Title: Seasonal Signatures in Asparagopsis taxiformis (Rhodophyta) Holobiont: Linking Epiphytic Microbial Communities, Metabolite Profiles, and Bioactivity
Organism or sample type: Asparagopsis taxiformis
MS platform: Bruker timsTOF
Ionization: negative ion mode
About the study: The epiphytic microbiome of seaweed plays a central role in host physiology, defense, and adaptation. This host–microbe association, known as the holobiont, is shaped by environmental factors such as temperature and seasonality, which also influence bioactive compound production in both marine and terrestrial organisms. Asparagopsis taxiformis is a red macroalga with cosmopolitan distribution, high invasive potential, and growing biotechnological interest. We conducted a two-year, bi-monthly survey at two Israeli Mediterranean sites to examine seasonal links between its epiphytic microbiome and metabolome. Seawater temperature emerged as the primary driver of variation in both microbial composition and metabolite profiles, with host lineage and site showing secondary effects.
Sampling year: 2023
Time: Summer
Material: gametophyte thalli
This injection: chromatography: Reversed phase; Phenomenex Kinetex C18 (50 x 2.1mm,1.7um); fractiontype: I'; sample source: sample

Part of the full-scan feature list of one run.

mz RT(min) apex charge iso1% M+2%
253.093 0.45 1.5e6 1 10 2
141.017 0.45 7.8e5 1 5 -
313.114 0.45 1.1e5 1 13 -
160.843 0.45 1.7e4 - - -
162.841 0.45 9.6e3 - - -
161.046 0.45 9.5e3 - - -
119.035 0.45 8.2e3 - - -
158.845 0.45 8.2e3 - - -
179.056 0.45 8.2e3 - - -
193.072 0.45 4.4e3 - - -
250.740 0.45 4.1e3 - - -
168.033 0.45 3.6e3 - - -
126.905 0.48 2.3e6 - - -
182.825 0.48 7.1e5 - - -
333.019 0.48 3.9e5 1 10 94
180.827 0.48 3.7e5 - - -
184.823 0.48 3.7e5 - - -
124.991 0.48 3.1e5 1 2 7
138.875 0.48 2.6e5 - - -
436.925 0.48 2.4e5 1 9 50
136.878 0.48 1.8e5 - - -
289.070 0.48 1.7e5 1 11 34
392.976 0.48 1.5e5 1 10 25
160.922 0.48 1.4e5 - - -
223.020 0.48 1.3e5 - - -
162.920 0.48 1.3e5 - - -
434.927 0.48 1.3e5 1 10 -
390.978 0.48 1.2e5 1 9 -
116.973 0.48 1.1e5 - - -
381.006 0.48 9.0e4 1 10 -
240.784 0.48 7.6e4 - - -
284.734 0.48 6.3e4 - - -
286.731 0.48 6.2e4 - - -
140.873 0.48 5.9e4 - - -
242.781 0.48 5.4e4 - - -
691.026 0.48 4.4e4 - - -
244.923 0.48 4.0e4 - - -
242.925 0.48 3.8e4 - - -
344.690 0.48 3.7e4 - - -
347.029 0.48 3.5e4 - - -
342.692 0.48 3.4e4 - - -
238.786 0.48 3.2e4 - - -
388.640 0.48 3.2e4 - - -
196.834 0.48 3.1e4 - - -
220.879 0.48 3.0e4 - - -
228.898 0.48 2.9e4 - - -
226.900 0.48 2.9e4 - - -
494.883 0.48 2.7e4 - - -
693.024 0.48 2.5e4 - - -
538.833 0.48 2.5e4 - - -
647.076 0.48 2.4e4 - - -
163.897 0.48 2.4e4 - - -
298.742 0.48 2.4e4 - - -
540.831 0.48 2.4e4 - - -
165.895 0.48 2.3e4 - - -
218.881 0.48 2.2e4 - - -
689.028 0.48 2.2e4 - - -
349.026 0.48 2.2e4 - - -
300.740 0.48 2.2e4 - - -
386.642 0.48 2.2e4 - - -
282.736 0.48 2.1e4 - - -
371.073 0.48 2.1e4 - - -
324.928 0.48 2.1e4 - - -
390.637 0.48 2.0e4 - - -
387.027 0.48 2.0e4 - - -
326.927 0.48 2.0e4 - - -
288.729 0.48 2.0e4 - - -
496.880 0.48 1.9e4 - - -
446.598 0.48 1.9e4 - - -
194.836 0.48 1.9e4 - - -
645.079 0.48 1.9e4 - - -
110.976 0.48 1.8e4 - - -
402.648 0.48 1.7e4 - - -
302.882 0.48 1.6e4 - - -
198.831 0.48 1.5e4 - - -
106.981 0.48 1.4e4 - - -
247.979 0.48 1.4e4 - - -
300.884 0.48 1.3e4 - - -
199.993 0.48 1.3e4 - - -
598.789 0.48 1.2e4 - - -
408.930 0.48 1.2e4 - - -
201.991 0.48 1.2e4 - - -
244.779 0.48 1.0e4 - - -
330.806 0.48 9.8e3 - - -
552.841 0.48 9.1e3 - - -
536.835 0.48 8.6e3 - - -
542.829 0.48 8.1e3 - - -
469.030 0.48 7.9e3 - - -
642.738 0.48 7.8e3 - - -
380.746 0.48 7.3e3 - - -
218.789 0.48 7.2e3 - - -
360.841 0.48 7.0e3 - - -
277.006 0.48 6.3e3 - - -
332.804 0.48 6.3e3 - - -
220.787 0.48 5.6e3 - - -
148.904 0.48 4.8e3 - - -
258.984 0.48 4.3e3 - - -
152.937 0.48 4.1e3 - - -
488.936 0.48 4.1e3 - - -
453.074 0.48 3.4e3 - - -
551.034 0.48 3.4e3 - - -
172.843 0.51 2.3e6 1 1 49
218.831 0.51 1.4e6 1 1 77
170.845 0.51 1.2e6 - - -
216.833 0.51 5.9e5 1 2 -
264.819 0.51 3.1e5 - - -
214.835 0.51 3.0e5 - - -
262.821 0.51 3.0e5 - - -
266.818 0.51 1.8e5 - - -
230.811 0.51 7.8e4 - - -
228.813 0.51 7.7e4 - - -
128.893 0.51 6.8e4 - - -
320.739 0.51 6.3e4 - - -
366.728 0.51 6.1e4 - - -
318.741 0.51 6.1e4 - - -
310.808 0.51 4.6e4 - - -
368.727 0.51 3.5e4 - - -
364.730 0.51 3.5e4 - - -
322.737 0.51 2.9e4 - - -
518.920 0.51 2.6e4 - - -
228.833 0.51 2.4e4 - - -
516.922 0.51 2.3e4 - - -
507.194 0.51 2.3e4 1 22 -
316.744 0.51 2.0e4 - - -
415.022 0.51 1.8e4 - - -
130.891 0.51 1.8e4 - - -
274.792 0.51 1.7e4 - - -
208.908 0.51 1.7e4 - - -
174.882 0.51 1.6e4 - - -
298.836 0.51 1.5e4 - - -
300.835 0.51 1.3e4 - - -
226.835 0.51 1.2e4 - - -
238.938 0.51 1.1e4 - - -
236.941 0.51 1.1e4 - - -
274.822 0.51 9.0e3 - - -
296.838 0.51 8.9e3 - - -
276.820 0.51 8.2e3 - - -
121.030 0.51 8.1e3 - - -
581.095 0.51 7.5e3 - - -
378.728 0.51 7.4e3 - - -
118.911 0.51 7.2e3 - - -
324.987 0.51 6.9e3 - - -
120.909 0.51 6.7e3 - - -
414.948 0.51 6.7e3 - - -
322.989 0.51 6.7e3 - - -
611.095 0.51 6.2e3 - - -
609.097 0.51 6.1e3 - - -
254.846 0.51 6.1e3 - - -
520.995 0.51 6.0e3 - - -
365.032 0.51 5.5e3 - - -
146.906 0.51 5.0e3 - - -
565.149 0.51 5.0e3 - - -
589.195 0.51 4.7e3 - - -
200.882 0.51 4.6e3 - - -
358.844 0.51 4.5e3 - - -
166.018 0.51 4.3e3 - - -
103.004 0.51 3.7e3 - - -
447.035 0.51 3.6e3 - - -
496.950 0.51 3.6e3 - - -
600.999 0.51 3.4e3 - - -
602.996 0.51 3.1e3 - - -
417.087 0.54 2.6e4 1 24 16
220.931 0.54 1.8e4 - - -
355.001 0.54 1.6e4 - - -
356.998 0.54 1.6e4 - - -
198.884 0.54 1.3e4 - - -
242.834 0.54 1.2e4 - - -
499.091 0.54 1.2e4 - - -
311.052 0.54 1.2e4 - - -
258.811 0.54 9.5e3 - - -
196.886 0.54 9.4e3 - - -
214.861 0.54 9.2e3 - - -
438.990 0.54 8.1e3 - - -
244.832 0.54 8.0e3 - - -
212.864 0.54 7.8e3 - - -
436.993 0.54 7.6e3 - - -
240.836 0.54 6.5e3 - - -
320.909 0.54 5.5e3 - - -
267.074 0.54 5.4e3 - - -
393.044 0.54 5.3e3 - - -
575.080 0.54 5.2e3 - - -
458.900 0.54 5.1e3 - - -
243.063 0.54 5.0e3 - - -
304.932 0.54 4.9e3 - - -
412.950 0.54 4.8e3 - - -
134.047 0.54 4.4e3 - - -
518.998 0.54 4.2e3 - - -
313.048 0.54 4.1e3 - - -
302.934 0.54 4.0e3 - - -
154.934 0.54 3.9e3 - - -
475.047 0.54 3.9e3 - - -
358.739 0.54 3.2e3 - - -
335.084 0.57 4.9e4 1 23 15
238.906 0.57 2.6e4 - - -
236.908 0.57 2.6e4 - - -
299.007 0.57 2.3e4 - - -
283.029 0.57 2.2e4 1 20 17
192.959 0.57 2.2e4 - - -
222.929 0.57 1.9e4 - - -
176.981 0.57 1.8e4 1 19 49
